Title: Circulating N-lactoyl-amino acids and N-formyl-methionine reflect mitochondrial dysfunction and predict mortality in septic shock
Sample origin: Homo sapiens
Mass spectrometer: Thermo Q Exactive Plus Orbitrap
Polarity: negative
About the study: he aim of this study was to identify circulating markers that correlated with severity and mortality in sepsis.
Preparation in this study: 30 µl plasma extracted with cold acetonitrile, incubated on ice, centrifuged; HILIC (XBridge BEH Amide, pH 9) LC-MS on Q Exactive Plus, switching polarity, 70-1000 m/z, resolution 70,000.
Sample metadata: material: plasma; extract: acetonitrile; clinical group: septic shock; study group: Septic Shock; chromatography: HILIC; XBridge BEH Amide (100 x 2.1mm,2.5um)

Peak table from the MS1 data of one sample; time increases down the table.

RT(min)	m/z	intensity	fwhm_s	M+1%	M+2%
1.53	410.230	2.6e5	6	-	-
1.53	823.561	2.5e5	6	-	-
1.53	814.560	2.5e5	5	-	-
1.53	825.579	2.4e5	7	-	-
1.53	328.151	2.4e5	5	-	-
1.53	191.035	2.3e5	6	-	-
1.53	445.332	2.1e5	8	-	-
1.53	215.129	2.0e5	5	-	-
1.53	198.052	1.8e5	8	-	-
1.53	354.265	1.5e5	7	-	-
1.53	123.056	1.5e5	5	-	-
1.53	229.181	1.4e5	12	-	-
1.53	442.292	1.3e5	9	-	-
1.53	315.099	1.1e5	5	-	-
1.55	96.033	1.0e6	7	-	-
1.55	180.103	8.5e5	6	-	-
1.55	83.025	7.9e5	15	-	-
1.55	600.365	5.8e5	5	-	-
1.55	208.031	5.8e5	6	-	-
1.55	799.561	5.6e5	7	47	-
1.55	412.246	5.3e5	6	-	-
1.55	342.265	5.3e5	5	-	-
1.55	150.056	5.1e5	8	-	-
1.55	181.123	5.0e5	6	-	-
1.55	742.539	4.9e5	5	49	-
1.55	738.508	4.7e5	5	-	-
1.55	282.207	3.9e5	7	-	-
1.55	801.577	3.5e5	8	-	-
1.55	171.064	3.2e5	8	-	-
1.55	141.044	2.8e5	7	-	-
1.55	207.102	2.1e5	7	-	-
1.55	453.232	2.0e5	8	-	-
1.55	171.012	1.8e5	5	-	-
1.55	744.557	1.8e5	8	-	-
1.55	272.125	1.5e5	5	-	-
1.55	225.113	1.2e5	6	-	-
1.55	607.458	1.0e5	5	-	-
1.55	251.128	7.7e4	7	-	-
1.57	369.243	9.7e5	6	25	-
1.57	84.009	7.1e5	8	-	-
1.57	790.562	6.5e5	7	47	28
1.57	358.198	5.7e5	7	-	-
1.57	385.169	5.4e5	7	-	-
1.57	340.249	4.9e5	6	-	-
1.57	135.056	4.7e5	31	-	-
1.57	531.347	4.4e5	5	-	-
1.57	328.188	4.1e5	6	-	-
1.57	489.322	3.9e5	6	29	-
1.57	239.104	3.4e5	5	-	-
1.59	279.614	9.0e5	7	30	-
1.59	194.046	8.6e5	5	-	-
1.59	271.069	6.7e5	3	-	-
1.59	338.172	4.8e5	5	-	-
1.59	384.214	4.6e5	6	-	-
1.59	266.009	4.4e5	6	-	-
1.59	846.619	4.4e5	10	45	-
1.59	159.066	3.6e5	3	-	-
1.59	191.108	3.2e5	9	-	-
1.59	232.561	1.9e5	5	-	-
1.59	103.004	1.8e5	14	-	-
1.59	576.213	1.7e5	5	-	-
1.59	387.185	1.3e5	6	-	-
1.61	155.108	1.0e6	6	-	-
1.61	253.145	1.0e6	6	-	-
1.61	151.040	9.3e5	6	-	-
1.61	509.288	9.3e5	3	-	-
1.61	107.050	8.9e5	5	-	-
1.61	163.040	8.9e5	5	-	-
1.61	121.102	7.9e5	6	-	-
1.61	98.025	7.1e5	34	-	-
1.61	113.012	7.0e5	5	-	-
1.61	280.622	6.3e5	5	34	-
1.61	613.324	6.0e5	3	-	-
1.61	81.022	5.1e5	5	-	-
1.61	507.272	4.9e5	3	-	-
1.61	150.031	4.4e5	5	-	-
1.61	356.183	4.4e5	6	-	-
1.61	431.317	3.9e5	5	-	-
1.61	139.051	3.4e5	5	-	-
1.61	101.025	3.2e5	6	-	-
1.61	124.015	2.5e5	5	-	-
1.61	433.333	2.4e5	6	-	-
1.61	293.140	2.0e5	7	-	-
1.61	122.036	1.9e5	6	-	-
1.61	283.192	1.8e5	9	-	-
1.61	309.207	1.8e5	7	-	-
1.61	537.416	1.5e5	6	-	-
1.61	148.040	1.1e5	25	-	-
1.63	170.074	9.8e5	5	-	-
1.63	411.203	9.5e5	6	-	-
1.63	399.203	9.3e5	6	-	-
1.63	199.134	8.3e5	5	-	-
1.63	885.550	7.9e5	6	-	-
1.63	82.017	7.1e5	5	-	-
1.63	373.111	6.3e5	5	-	-
1.63	169.066	5.5e5	5	-	-
1.63	247.070	5.4e5	5	-	-
1.63	759.566	4.8e5	6	47	-
1.63	185.097	4.7e5	5	-	-
1.63	109.041	4.6e5	8	-	-
1.63	202.051	3.7e5	5	-	-
1.63	169.049	2.5e5	5	-	-
1.63	185.044	2.4e5	5	-	-
1.63	398.193	2.2e5	5	-	-
1.63	175.025	2.1e5	8	-	-
1.63	224.971	2.0e5	8	-	-
1.63	127.051	1.9e5	6	-	-
1.63	847.254	1.8e5	5	-	-
1.63	137.036	1.7e5	5	-	-
1.63	552.300	1.4e5	7	-	-
1.63	649.209	1.4e5	5	-	-
1.63	193.062	1.3e5	5	-	-
1.65	300.120	5.1e5	5	-	-
1.65	761.581	4.9e5	7	49	-
1.65	413.182	4.1e5	7	-	-
1.65	135.045	3.7e5	7	-	-
1.65	423.239	3.6e5	6	-	-
1.65	397.187	2.6e5	7	-	-
1.65	130.974	2.6e5	6	-	-
1.65	85.030	2.4e5	16	-	-
1.65	165.056	1.9e5	6	-	-
1.67	489.260	7.9e5	8	-	-
1.67	577.375	5.3e5	6	36	-
1.67	328.232	4.9e5	5	33	-
1.67	177.040	2.3e5	9	-	-
1.67	222.114	1.9e5	6	-	-
1.67	530.172	1.2e5	8	-	-
1.67	102.038	1.1e5	35	-	-
1.67	126.996	9.0e4	8	-	-
1.69	397.223	6.9e5	5	23	-
1.69	563.347	6.0e5	5	35	-
1.69	602.347	5.4e5	5	-	-
1.69	173.118	4.6e5	9	-	-
1.69	225.186	4.3e5	6	-	-
1.69	565.362	3.4e5	3	-	-
1.69	496.274	3.2e5	7	21	-
1.69	447.276	3.0e5	13	-	-
1.69	373.187	2.1e5	6	-	-
1.69	573.344	1.9e5	5	-	-
1.69	253.135	1.6e5	14	-	-
1.69	297.125	1.5e5	13	-	-
1.69	583.335	1.4e5	5	-	-
1.69	416.063	1.4e5	6	-	-
1.69	943.428	1.1e5	7	-	-
1.69	426.214	8.8e4	7	-	-
1.71	537.331	9.1e5	6	-	-
1.71	480.310	6.7e5	6	-	-
1.71	129.041	5.2e5	6	-	-
1.71	300.200	5.1e5	6	24	-
1.71	190.033	5.0e5	6	-	-
1.71	646.219	4.0e5	6	41	-
1.71	387.254	3.9e5	14	-	-
1.71	561.332	3.7e5	6	-	-
1.71	515.778	3.5e5	7	-	-
1.71	381.155	3.5e5	5	-	-
1.71	657.331	3.4e5	5	54	-
1.71	208.976	3.3e5	6	-	-
1.71	173.036	2.8e5	5	-	-
1.71	231.160	2.5e5	29	-	-
1.71	287.086	2.4e5	6	-	-
1.71	552.132	2.3e5	6	-	-
1.71	175.051	2.2e5	7	-	-
1.71	370.135	2.2e5	5	67	-
1.71	234.037	2.1e5	3	-	-
1.71	257.176	2.1e5	10	-	-
1.71	612.143	2.1e5	35	-	-
1.71	164.035	2.1e5	16	-	-
1.71	141.067	1.9e5	5	-	-
1.71	329.115	1.9e5	7	-	-
1.71	508.293	1.9e5	7	-	-
1.71	371.171	1.9e5	6	-	-
1.71	449.255	1.7e5	6	-	-
1.71	512.268	1.7e5	5	-	-
1.71	311.104	1.6e5	14	-	-
1.71	581.321	1.3e5	5	-	-
1.71	457.155	1.3e5	12	-	-
1.71	481.280	1.2e5	5	-	-
1.71	512.323	1.2e5	6	-	-
1.71	110.958	1.1e5	9	-	-
1.71	291.028	1.1e5	69	-	-
1.73	478.295	7.5e5	6	31	-
1.73	552.331	6.6e5	6	29	-
1.73	87.009	5.9e5	3	-	-
1.73	114.038	3.3e5	41	-	-
1.73	605.333	3.0e5	6	34	-
1.73	410.122	1.6e5	5	-	-
1.73	459.297	1.6e5	5	-	-
1.73	648.431	1.5e5	5	-	-
1.73	129.063	8.6e4	9	-	-
1.73	275.187	7.7e4	28	-	-
1.75	476.279	7.1e5	6	25	-
1.75	647.428	2.2e5	23	-	-
1.75	327.154	9.3e4	5	-	-
1.75	526.315	8.5e4	5	-	-
1.77	452.279	2.9e5	6	-	-
1.77	146.966	1.8e5	10	-	-
1.77	211.059	5.0e4	6	-	-
1.79	481.073	2.5e5	9	-	-
1.79	134.895	1.2e5	15	-	-
1.79	601.133	1.2e5	7	-	-
1.79	437.123	9.3e4	7	-	-
1.79	210.088	6.6e4	5	-	-
1.79	139.076	6.5e4	9	-	-
1.79	868.606	5.4e4	10	-	-
1.80	353.143	2.5e5	24	-	-
1.80	578.246	1.9e5	8	-	-
1.80	391.021	1.6e5	68	-	-
1.80	715.315	1.5e5	8	39	-
1.80	257.114	1.4e5	10	-	-
1.80	353.132	1.2e5	13	-	-
1.80	223.065	8.8e4	10	-	-
1.80	353.196	7.8e4	9	-	-
1.80	448.278	7.4e4	20	-	-
1.80	540.219	7.4e4	7	-	-
1.80	547.701	6.0e4	5	-	-
1.82	169.018	4.3e5	12	-	-
1.82	233.064	3.6e5	7	-	-
1.82	268.997	2.0e5	10	-	-
1.82	300.131	1.3e5	6	-	-
1.82	257.070	1.1e5	12	-	-
1.82	223.985	1.0e5	16	-	-
1.82	331.061	9.2e4	12	-	-
1.82	96.960	8.7e4	20	-	-
1.82	197.118	7.8e4	20	-	-
1.82	453.086	7.7e4	14	-	-
1.82	187.098	6.6e4	22	-	-
1.82	122.036	6.1e4	10	-	-
1.84	90.019	8.1e5	12	-	-
1.84	114.020	8.1e5	13	-	-
1.84	133.992	4.8e5	13	-	-
1.84	179.995	2.0e5	16	-	-
1.84	222.992	1.9e5	12	-	-
1.84	117.030	1.8e5	13	-	-
1.84	328.122	1.5e5	10	-	-
1.84	158.028	1.2e5	37	-	-
1.84	488.160	1.1e5	12	-	-
1.84	112.052	1.0e5	13	-	-
1.84	188.072	9.9e4	20	-	-
1.86	115.076	9.7e5	6	-	-
1.86	170.068	5.5e5	12	-	-
1.86	113.097	2.8e5	22	-	-
1.86	471.197	2.5e5	9	34	-
1.86	129.041	2.1e5	28	-	-
1.86	99.987	1.8e5	9	-	-
1.86	211.084	1.8e5	9	-	-
1.86	391.135	1.1e5	15	-	-
1.86	524.236	8.7e4	9	-	-
1.86	547.202	7.9e4	9	-	-
1.86	211.030	7.6e4	9	-	-
1.86	80.965	6.8e4	10	-	-
1.86	220.976	6.2e4	10	-	-
1.88	362.041	6.4e5	9	11	-
1.88	124.052	2.2e5	13	-	-
1.88	302.099	1.2e5	12	-	-
1.88	631.182	8.9e4	12	-	-
1.88	687.230	7.3e4	7	-	-
1.88	131.035	6.6e4	24	-	-
1.88	314.107	6.5e4	19	-	-
1.88	188.998	4.8e4	9	-	-
1.90	160.106	5.3e5	28	-	-
1.90	414.073	4.6e5	8	24	-
1.90	168.981	3.4e5	14	-	-
1.90	470.121	3.0e5	9	-	-
1.90	434.045	1.7e5	8	-	-
1.90	255.068	1.6e5	21	-	-
1.90	417.083	1.3e5	7	-	-
1.90	243.056	1.0e5	12	-	-
1.90	286.116	7.8e4	7	-	-
1.90	376.077	6.8e4	27	-	-
1.90	87.020	5.2e4	12	-	-
1.90	127.001	5.2e4	9	-	-
1.90	297.243	4.8e4	10	-	-
1.92	155.002	6.4e5	32	-	-
1.92	486.105	1.2e5	10	-	-
1.92	227.129	1.0e5	49	-	-
1.92	163.099	8.4e4	10	-	-
1.92	157.062	7.4e4	22	-	-
1.92	390.141	6.6e4	13	-	-
1.92	344.157	6.5e4	7	-	-
1.94	398.971	5.6e5	16	21	-
1.94	818.210	3.8e5	23	-	-
1.94	178.087	3.6e5	14	-	-
1.94	258.055	1.5e5	23	-	-
1.94	429.234	1.3e5	16	-	-
1.94	473.260	8.5e4	17	-	-
1.94	92.051	8.4e4	24	-	-
1.94	632.204	8.3e4	13	-	-
1.94	110.061	8.1e4	16	-	-
1.94	90.693	7.5e4	7	-	-
1.94	90.010	7.3e4	50	-	-
1.94	838.191	7.3e4	24	-	-
1.94	553.137	7.2e4	24	-	-
1.94	156.024	5.7e4	10	-	-
1.94	141.020	5.6e4	7	-	-
1.96	85.005	9.6e5	27	-	-
1.96	72.582	3.6e5	13	-	-
1.96	147.045	3.2e5	25	-	-
1.96	221.067	1.7e5	13	-	-
1.96	381.049	1.5e5	24	-	-
1.96	125.036	1.1e5	17	-	-
1.96	426.958	1.0e5	10	-	-
1.96	599.579	6.2e4	7	-	-
1.96	129.292	5.2e4	9	-	-
1.96	149.777	5.1e4	13	-	-
1.98	93.035	7.5e5	15	8	-
1.98	116.043	3.7e5	17	14	-
1.98	120.045	2.4e5	16	-	-
1.98	74.763	2.2e5	24	-	-
1.98	621.080	1.1e5	14	-	-
1.98	435.164	8.0e4	19	-	-
1.98	122.061	7.1e4	26	-	-
2.00	256.053	4.0e5	23	-	-
2.00	161.046	1.8e5	19	-	-
2.00	108.046	1.5e5	22	-	-
2.00	385.208	1.3e5	16	-	-
2.00	391.286	9.9e4	30	-	-
2.00	127.076	8.3e4	22	-	-
2.00	726.318	7.8e4	6	-	-
2.00	119.050	7.5e4	23	-	-
2.00	102.020	5.5e4	15	-	-
2.00	461.098	4.4e4	6	-	-
2.02	299.032	7.7e5	23	-	-
2.02	298.872	3.0e5	15	-	-
2.02	255.045	1.9e5	16	-	-
2.02	242.176	1.2e5	24	-	-
2.02	352.938	1.1e5	10	-	-
2.02	353.375	1.1e5	16	-	-
2.02	798.343	1.0e5	8	-	-
2.02	163.051	8.2e4	9	-	-
2.02	99.008	8.1e4	34	-	-
2.02	761.581	7.5e4	12	-	-
2.04	134.007	6.8e5	8	-	-
2.04	302.045	5.5e5	23	14	-
2.04	516.534	1.3e5	17	-	-
2.04	343.140	5.8e4	13	-	-
2.06	299.064	7.4e5	24	11	-
2.06	179.035	5.9e5	24	17	-
2.06	299.023	2.5e5	24	-	-
2.06	152.043	1.9e5	24	-	-
2.06	169.850	1.5e5	13	-	-
2.06	71.014	1.3e5	39	-	-
2.06	127.040	1.1e5	13	-	-
2.06	255.192	8.5e4	21	-	-
2.06	191.094	7.1e4	17	-	-
2.06	553.335	5.9e4	9	-	-
2.06	90.693	5.9e4	5	-	-
2.06	516.290	5.0e4	5	-	-
2.07	299.060	5.0e5	23	17	-
2.07	298.877	3.2e5	21	-	-
2.07	139.059	3.1e5	23	-	-
2.07	885.550	1.7e5	8	51	-
2.07	299.073	1.4e5	24	-	-
2.07	183.066	1.1e5	28	-	-
2.07	173.045	1.0e5	10	-	-
2.07	233.067	9.1e4	10	-	-
2.07	577.375	8.9e4	14	-	-
2.07	115.042	8.6e4	6	-	-
2.07	267.976	8.2e4	15	-	-
2.07	516.083	6.8e4	8	-	-
2.07	517.285	6.6e4	17	-	-
2.09	139.004	3.4e5	16	-	-
2.09	166.059	2.1e5	22	-	-
2.09	303.681	1.5e5	16	-	-
2.09	301.683	1.3e5	15	-	-
2.09	265.978	1.1e5	12	-	-
2.09	554.129	1.0e5	12	-	-
2.09	248.768	6.0e4	12	-	-
2.09	247.051	5.8e4	35	-	-
2.09	116.072	5.5e4	15	-	-
2.11	90.986	3.0e5	22	-	-
2.11	147.066	1.5e5	12	-	-
2.11	214.018	1.3e5	19	-	-
2.11	167.851	9.9e4	20	-	-
2.11	382.976	6.1e4	6	-	-
2.11	186.122	5.8e4	22	-	-
2.11	173.072	4.9e4	28	-	-
2.13	78.917	1.8e5	10	-	-
2.13	156.041	1.3e5	23	-	-
2.13	451.307	8.4e4	32	-	-
2.13	400.953	6.4e4	15	-	-
2.13	402.952	6.0e4	15	-	-
2.13	152.035	4.3e4	25	-	-
2.13	74.033	4.2e4	13	-	-
2.13	172.958	4.1e4	7	-	-
2.15	331.130	3.8e5	31	-	-
2.15	299.069	3.0e5	23	-	-
2.15	382.965	2.8e5	13	-	-
2.15	257.062	1.9e5	14	-	-
2.15	156.012	1.7e5	116	-	-
2.15	305.679	1.2e5	12	-	-
2.15	94.030	1.1e5	21	-	-
2.15	255.074	8.2e4	17	-	-
2.15	861.548	6.3e4	8	-	-
2.15	189.004	5.8e4	10	-	-
2.15	129.292	5.7e4	5	-	-
2.17	140.919	5.3e5	16	-	-
2.17	400.057	2.7e5	12	20	-
2.17	515.771	2.4e5	6	-	-
2.17	299.212	2.3e5	12	-	-
2.17	516.534	1.9e5	6	-	-
